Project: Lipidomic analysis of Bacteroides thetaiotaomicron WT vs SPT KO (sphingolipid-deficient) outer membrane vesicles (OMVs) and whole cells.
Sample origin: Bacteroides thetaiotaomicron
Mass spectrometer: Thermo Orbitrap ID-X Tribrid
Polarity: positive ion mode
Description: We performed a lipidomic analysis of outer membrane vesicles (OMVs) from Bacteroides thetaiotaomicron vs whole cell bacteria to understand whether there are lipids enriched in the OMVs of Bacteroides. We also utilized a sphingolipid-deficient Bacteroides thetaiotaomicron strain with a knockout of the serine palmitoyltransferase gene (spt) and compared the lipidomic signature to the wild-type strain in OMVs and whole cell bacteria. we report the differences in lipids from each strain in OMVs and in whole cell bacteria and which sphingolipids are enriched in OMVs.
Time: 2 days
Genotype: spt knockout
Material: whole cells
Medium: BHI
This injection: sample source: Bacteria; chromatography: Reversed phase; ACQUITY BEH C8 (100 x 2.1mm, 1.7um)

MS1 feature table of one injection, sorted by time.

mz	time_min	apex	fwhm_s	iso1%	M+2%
535.472	8.82	8.4e4	3	-	-
1110.933	8.82	5.5e4	4	-	-
575.465	8.82	2.8e5	3	36	8
576.343	8.82	8.3e4	7	-	-
530.465	8.82	6.0e4	3	-	-
569.454	8.83	1.3e5	3	47	15
613.480	8.84	6.2e4	4	-	-
632.525	8.86	1.8e5	3	43	-
667.562	8.89	9.0e4	3	48	-
601.480	8.90	3.2e5	3	43	-
620.525	8.90	1.4e5	3	43	-
457.272	8.90	1.2e5	13	-	-
456.864	8.90	5.4e4	11	-	-
618.507	8.90	5.8e4	4	43	-
860.610	8.91	5.6e4	13	-	-
455.313	8.92	2.4e5	13	32	-
454.867	8.92	1.5e5	10	-	-
760.586	8.92	6.4e4	3	45	-
740.521	8.92	6.5e4	4	41	-
738.588	8.93	1.4e5	2	47	-
469.329	8.93	6.2e4	11	39	-
750.502	8.94	1.7e5	3	44	-
565.519	8.94	1.0e5	3	37	-
859.606	8.94	9.6e4	10	-	-
826.488	8.94	8.1e4	3	41	-
553.459	8.94	6.6e4	10	-	-
916.432	8.94	5.4e4	3	54	-
744.485	8.95	2.5e5	3	43	-
812.473	8.95	2.2e5	3	39	-
790.491	8.95	1.6e5	3	40	12
452.870	8.95	1.5e5	12	19	-
450.873	8.95	8.6e4	12	-	-
804.507	8.95	7.1e4	3	45	-
880.460	8.95	9.1e4	3	39	-
874.443	8.95	8.8e4	4	51	-
700.235	8.96	8.7e4	2	54	39
697.573	8.97	8.9e4	3	43	-
798.646	8.98	9.8e4	2	47	-
1119.963	8.98	5.5e4	6	-	-
584.525	8.99	2.2e5	4	39	-
549.488	8.99	5.4e4	3	-	-
1143.972	9.00	1.2e5	4	76	32
790.248	9.00	7.9e4	2	56	46
768.636	9.00	7.8e4	3	-	-
1117.956	9.02	1.7e5	6	74	-
811.397	9.02	8.3e4	3	55	-
586.541	9.02	8.2e4	3	44	-
578.456	9.02	6.8e4	3	-	-
743.410	9.02	6.6e4	3	33	-
789.442	9.02	5.7e4	3	-	-
1127.017	9.03	3.2e5	2	82	29
653.467	9.03	2.4e5	3	40	-
613.552	9.03	1.8e5	2	40	-
721.454	9.03	1.6e5	2	28	-
1147.946	9.03	1.1e5	2	84	34
775.426	9.03	8.3e4	3	36	-
990.834	9.03	8.3e4	3	69	-
662.458	9.03	7.3e4	4	-	-
783.425	9.03	6.3e4	3	37	-
656.442	9.03	6.3e4	3	39	-
769.409	9.03	5.9e4	3	-	-
834.601	9.03	5.2e4	3	-	-
707.439	9.03	2.3e5	3	36	10
327.289	9.03	1.8e5	5	22	-
645.468	9.03	1.7e5	3	42	-
1009.805	9.03	9.6e4	6	58	25
825.413	9.03	8.1e4	3	37	-
285.242	9.04	1.7e5	5	19	-
646.541	9.04	7.5e4	2	39	-
651.496	9.05	1.1e5	4	52	-
786.601	9.07	1.0e5	3	-	-
768.635	9.09	1.5e5	3	52	-
787.605	9.09	5.1e4	4	-	-
732.554	9.09	2.2e5	3	45	12
824.662	9.09	8.2e4	3	50	-
810.601	9.09	6.4e4	3	42	-
794.651	9.11	2.3e5	3	58	15
742.536	9.12	1.3e5	4	40	-
484.856	9.12	7.2e4	104	-	-
758.501	9.12	6.4e4	5	44	-
826.489	9.12	6.3e4	3	34	-
634.541	9.13	2.1e5	3	40	13
610.541	9.13	1.8e5	3	46	-
456.864	9.13	5.6e4	10	-	-
691.425	9.14	5.3e4	9	-	-
450.873	9.16	8.8e4	8	-	-
456.317	9.19	7.5e4	10	-	-
795.654	9.20	8.8e4	2	-	-
1145.987	9.21	1.1e5	3	82	38
1172.003	9.21	5.4e4	2	-	-
598.541	9.21	1.7e5	5	37	-
966.812	9.21	1.2e5	3	85	33
653.467	9.21	1.0e5	5	-	-
654.470	9.21	7.7e4	3	-	-
721.454	9.21	7.2e4	2	71	-
576.535	9.21	6.0e4	2	-	-
562.519	9.22	2.2e5	2	23	-
1078.974	9.22	1.1e5	2	94	29
1107.951	9.22	1.0e5	3	71	36
1117.011	9.22	1.0e5	2	86	-
667.482	9.22	9.6e4	2	40	-
659.484	9.22	6.9e4	3	-	-
615.430	9.22	6.8e4	3	-	-
735.470	9.22	6.3e4	2	-	-
1185.895	9.22	6.2e4	4	-	-
492.441	9.22	5.6e4	2	-	-
1137.941	9.22	4.9e4	3	-	-
614.814	9.22	5.1e4	22	-	-
313.274	9.26	2.4e5	3	-	-
1210.950	9.26	2.3e5	3	85	36
607.391	9.26	8.3e4	3	43	-
664.491	9.26	8.1e4	3	24	-
747.406	9.26	7.3e4	3	48	-
694.496	9.26	6.8e4	3	56	-
701.410	9.27	3.3e5	3	44	-
1103.744	9.27	2.4e5	3	71	29
1347.882	9.27	2.2e5	2	99	47
1098.789	9.27	7.2e4	4	75	-
1279.834	9.27	5.0e4	3	88	-
552.843	9.28	5.4e4	68	-	-
653.512	9.31	2.1e5	2	49	-
629.512	9.31	1.7e5	3	44	-
648.557	9.31	7.1e4	3	46	-
924.270	9.32	1.5e5	2	82	68
624.556	9.32	7.4e4	3	41	-
529.462	9.32	1.7e5	3	38	-
551.444	9.32	6.3e4	4	55	-
589.357	9.34	5.3e4	8	-	-
613.435	9.35	6.9e4	19	-	-
488.899	9.36	5.8e4	52	-	-
612.433	9.37	1.6e5	17	-	-
619.386	9.37	1.1e5	17	46	-
577.396	9.37	6.0e4	17	-	-
734.570	9.38	1.2e5	5	50	-
1035.696	9.39	4.9e4	12	85	-
612.556	9.42	2.0e5	4	41	-
633.362	9.44	5.5e4	17	-	-
1023.820	9.47	2.2e5	3	62	29
327.289	9.47	2.0e5	3	20	-
313.274	9.47	1.9e5	3	19	-
1188.034	9.47	1.6e5	2	80	35
603.418	9.47	5.1e4	3	51	-
621.486	9.48	2.0e5	3	40	-
1135.982	9.48	8.7e4	3	85	44
583.530	9.48	8.6e4	3	39	-
654.443	9.54	7.6e4	16	-	-
774.254	9.54	8.3e4	2	75	39
609.422	9.54	5.9e4	16	49	-
659.399	9.55	1.1e5	15	44	-
595.406	9.55	9.4e4	17	-	-
864.267	9.56	6.1e4	3	-	-
865.267	9.56	5.8e4	3	68	51
643.527	9.56	5.0e4	5	-	-
478.839	9.58	6.7e4	113	-	-
631.528	9.60	1.8e5	4	42	-
626.572	9.60	8.7e4	3	31	-
593.598	9.60	1.7e5	3	39	-
1037.836	9.63	6.3e4	5	74	-
635.501	9.63	5.1e4	5	-	-
327.289	9.64	8.2e4	3	-	-
717.387	9.67	8.9e4	3	44	-
579.535	9.68	1.6e5	4	34	-
436.851	9.69	5.8e4	151	-	-
998.289	9.78	1.5e5	2	95	79
624.236	9.81	8.8e4	2	45	-
374.880	9.83	8.8e4	191	-	-
804.264	9.86	5.1e4	2	-	-
633.543	9.87	8.3e4	6	52	-
632.406	9.96	7.7e4	14	-	-
538.828	9.97	6.0e4	140	-	-
609.422	9.97	6.1e4	14	-	-
623.437	9.98	5.1e4	13	-	-
631.404	9.99	1.7e5	15	-	-
749.449	10.01	1.1e5	15	64	-
656.583	10.03	5.7e4	3	-	-
938.286	10.05	7.4e4	2	74	68
848.272	10.05	7.4e4	2	72	48
348.881	10.05	5.4e4	87	-	-
607.566	10.06	1.9e5	3	41	-
442.868	10.08	1.4e5	183	-	-
642.603	10.10	1.4e5	5	40	-
647.381	10.15	6.6e4	14	-	-
534.326	10.15	8.3e4	3	78	-
1067.645	10.16	7.3e4	3	81	-
1073.309	10.19	1.5e5	2	87	69
1072.308	10.19	1.3e5	2	-	-
402.853	10.19	7.8e4	124	-	-
589.517	10.19	6.6e4	2	-	-
584.561	10.19	5.1e4	2	39	-
464.823	10.31	6.5e4	116	-	-
1186.826	10.33	2.3e5	4	71	32
1191.781	10.34	7.2e4	4	62	35
698.255	10.35	1.7e5	2	61	40
334.865	10.35	8.4e4	130	-	-
934.880	10.37	6.3e4	2	58	-
749.548	10.39	1.1e5	2	47	-
744.593	10.39	7.0e4	3	66	-
306.893	10.41	5.7e4	107	-	-
1067.645	10.41	5.2e4	2	75	-
380.897	10.46	8.1e4	152	-	-
1012.305	10.48	7.5e4	2	94	50
922.291	10.49	7.3e4	2	71	57
312.910	10.51	7.8e4	129	-	-
1030.724	10.51	4.9e4	2	59	-
1008.742	10.52	3.1e5	3	67	26
1046.688	10.52	5.8e4	2	83	-
868.706	10.54	8.4e4	3	72	-
690.582	10.56	1.0e5	3	50	-
786.540	10.56	5.7e4	16	56	-
617.548	10.56	5.5e4	3	48	-
1146.326	10.57	1.1e5	2	98	89
695.538	10.57	6.5e4	3	48	-
612.593	10.57	5.0e4	3	-	-
791.496	10.58	2.1e5	16	66	-
470.840	10.58	8.8e4	142	-	-
546.826	10.62	5.2e4	116	-	-
555.511	10.62	8.2e4	3	-	-
556.515	10.62	5.2e4	3	-	-
550.556	10.63	5.3e4	3	-	-
863.668	10.66	2.0e5	2	59	28
861.652	10.66	6.2e4	2	64	-
726.483	10.66	5.1e4	14	68	-
858.713	10.67	1.0e5	3	59	30
731.438	10.68	6.6e4	15	-	-
689.428	10.69	2.3e5	14	56	-
882.722	10.70	2.9e5	4	62	17
667.446	10.70	7.6e4	14	-	-
230.907	10.71	5.5e4	33	-	-
666.582	10.74	5.9e4	2	-	-
668.786	10.77	5.0e4	14	-	-
292.877	10.78	7.9e4	141	-	-
805.512	10.80	6.0e4	15	-	-
872.728	10.81	2.5e5	3	66	26
893.657	10.81	6.3e4	3	80	-
864.700	10.82	1.2e5	9	69	-
875.668	10.82	1.2e5	3	72	-
692.598	10.82	5.2e4	2	43	-
953.303	10.84	5.1e4	2	53	-
428.852	10.85	1.7e5	187	-	-
772.274	10.85	1.4e5	2	67	55
913.764	10.86	6.2e4	2	69	-
918.720	10.87	6.8e4	3	-	-
934.685	10.87	5.3e4	4	66	-
1087.325	10.90	5.4e4	3	99	-
996.310	10.90	6.5e4	2	74	72
1204.877	10.90	6.3e4	9	-	-
357.356	10.91	5.5e4	38	-	-
366.881	10.91	1.0e5	156	23	-
739.543	10.91	6.3e4	3	64	-
298.894	10.93	1.2e5	162	-	-
1203.874	10.93	9.5e4	8	-	-
1220.345	10.93	7.9e4	2	118	-
910.753	10.99	1.2e5	3	50	28
416.868	10.99	5.3e4	13	-	-
583.543	10.99	4.9e4	4	52	-
985.710	11.00	2.2e5	3	57	21
980.755	11.00	1.2e5	3	62	-
504.838	11.01	8.2e4	202	-	-
403.233	11.01	6.4e4	32	-	-
600.798	11.01	5.8e4	104	-	-
356.352	11.02	2.2e5	43	-	-
425.215	11.03	1.7e5	45	-	-
578.843	11.04	5.4e4	52	-	-
771.648	11.05	4.9e4	4	-	-
759.648	11.06	8.4e4	6	-	-
458.348	11.07	1.6e5	44	-	-
754.692	11.07	6.9e4	6	65	-
370.295	11.07	7.2e4	34	-	-
694.614	11.09	2.0e5	2	50	-
699.569	11.09	1.4e5	2	40	-
1234.916	11.09	7.2e4	8	73	33
1239.871	11.09	5.4e4	9	79	-
1217.889	11.13	1.9e5	8	71	-
459.351	11.13	5.3e4	25	-	-
397.295	11.14	5.9e4	42	-	-
466.374	11.14	5.2e4	36	-	-
496.839	11.14	1.2e5	102	-	-
1219.896	11.14	7.0e4	9	-	-
546.400	11.16	6.7e4	17	-	-
628.422	11.17	5.2e4	8	-	-
773.663	11.19	1.2e5	7	-	-
502.374	11.19	9.9e4	49	-	-
532.811	11.20	6.3e4	122	-	-
780.708	11.20	5.4e4	4	-	-
360.864	11.20	1.0e5	171	-	-
931.730	11.20	9.8e4	3	86	36
723.508	11.20	5.6e4	14	74	-
926.775	11.20	5.4e4	2	-	-
768.708	11.21	1.0e5	7	-	-
731.475	11.22	3.5e5	15	68	21
709.493	11.22	1.4e5	13	57	-
414.322	11.22	1.2e5	43	-	-
276.938	11.23	7.1e4	112	-	-
726.519	11.23	5.2e4	3	-	-
406.896	11.24	1.6e5	282	-	-
1173.863	11.24	5.3e4	9	-	-
769.711	11.25	6.7e4	6	-	-
774.667	11.26	6.0e4	7	-	-
773.485	11.26	1.4e5	15	57	26
1160.342	11.26	5.8e4	2	86	89
564.827	11.27	8.1e4	74	-	-
768.530	11.28	1.0e5	16	63	-
1294.364	11.28	6.7e4	2	125	-
510.855	11.28	9.2e4	101	-	-
635.430	11.28	7.3e4	13	-	-
232.928	11.29	5.0e4	8	-	-
1070.329	11.30	5.0e4	2	107	-
846.293	11.30	8.9e4	2	59	45
503.302	11.30	5.4e4	4	-	-
1269.852	11.31	8.3e4	8	-	-
1253.887	11.31	7.6e4	9	92	-
1248.932	11.31	1.1e5	9	91	38
1231.905	11.32	2.8e5	11	79	33
811.679	11.33	5.6e4	5	-	-
793.590	11.33	5.3e4	3	60	-
945.746	11.34	3.0e5	2	63	30
940.791	11.34	1.5e5	3	67	24
474.884	11.35	1.3e5	170	-	-
943.730	11.35	1.0e5	3	63	-
961.720	11.35	7.2e4	2	-	-
1270.855	11.35	5.4e4	10	-	-
635.931	11.35	5.7e4	9	-	-
787.679	11.37	1.3e5	7	68	-
262.923	11.37	8.8e4	95	-	-
794.724	11.37	7.3e4	5	71	-
799.679	11.37	9.2e4	4	60	-
352.925	11.38	1.0e5	295	-	-
338.909	11.39	2.4e5	303	-	-
782.724	11.39	1.1e5	6	47	-
434.869	11.39	6.6e4	124	-	-
863.535	11.41	9.5e4	18	84	-
226.952	11.41	8.7e4	80	-	-
475.297	11.41	6.0e4	12	-	-
784.733	11.42	1.5e5	3	67	22
702.784	11.42	6.3e4	76	-	-
789.688	11.43	2.3e5	3	53	-
722.645	11.43	6.4e4	2	-	-
901.726	11.43	9.8e4	3	77	-
896.771	11.43	6.4e4	2	58	-
669.787	11.43	5.3e4	34	-	-
460.868	11.44	1.4e5	159	-	-
1225.826	11.44	5.1e4	11	-	-
1204.905	11.45	7.9e4	9	-	-
232.928	11.45	6.2e4	12	-	-
832.741	11.45	6.5e4	20	-	-
392.881	11.46	1.7e5	252	-	-
870.714	11.46	5.3e4	2	-	-
875.667	11.47	1.1e5	2	62	-
918.729	11.47	5.0e4	3	-	-
1187.878	11.47	1.3e5	11	80	-
708.801	11.47	5.5e4	65	-	-
1205.909	11.47	5.5e4	8	-	-
825.695	11.48	9.5e4	4	51	-
558.810	11.48	1.2e5	94	-	-
820.740	11.48	8.0e4	4	52	-
1268.906	11.50	6.7e4	9	-	-
846.755	11.50	5.1e4	12	-	-
813.695	11.50	9.9e4	4	55	-
528.856	11.50	7.3e4	47	-	-
1246.924	11.51	2.2e5	11	-	-
1283.868	11.51	8.8e4	9	-	-
808.739	11.51	7.5e4	4	61	-
798.744	11.51	5.2e4	22	-	-
823.579	11.52	6.8e4	2	67	-
818.726	11.52	7.9e4	40	-	-
642.939	11.53	7.0e4	11	-	-
1245.921	11.54	2.8e5	10	-	-
1262.947	11.54	1.1e5	9	89	41
572.826	11.54	8.1e4	112	-	-
1248.868	11.54	6.9e4	7	-	-
801.695	11.54	2.1e5	4	56	18
796.739	11.54	1.9e5	4	52	-
1247.927	11.55	1.0e5	9	-	-
1267.902	11.55	8.9e4	10	-	-
1284.871	11.55	7.9e4	10	-	-
762.772	11.55	5.8e4	22	-	-
642.438	11.56	9.0e4	12	37	-
872.771	11.56	8.1e4	3	58	-
877.726	11.57	1.2e5	3	58	34
851.710	11.57	5.1e4	10	-	-
640.813	11.58	7.0e4	82	-	-
232.928	11.58	5.6e4	3	-	-
1368.384	11.58	5.8e4	2	127	-
232.928	11.60	6.6e4	4	-	-
839.711	11.60	6.5e4	6	56	-
834.756	11.60	5.2e4	7	-	-
324.893	11.60	2.9e5	281	-	-
1235.363	11.61	5.3e4	2	-	-
823.758	11.62	5.8e4	7	-	-
605.804	11.62	4.8e4	2	-	-
626.797	11.63	9.9e4	80	39	-
822.755	11.64	9.5e4	4	-	-
903.741	11.65	1.6e5	4	64	-
898.786	11.65	1.2e5	3	60	-
1145.347	11.65	4.9e4	2	89	-
270.921	11.65	2.3e5	304	-	-
827.710	11.65	1.4e5	4	60	-
699.790	11.65	5.5e4	3	-	-
232.928	11.66	6.1e4	5	-	-
1101.340	11.66	6.0e4	2	-	-
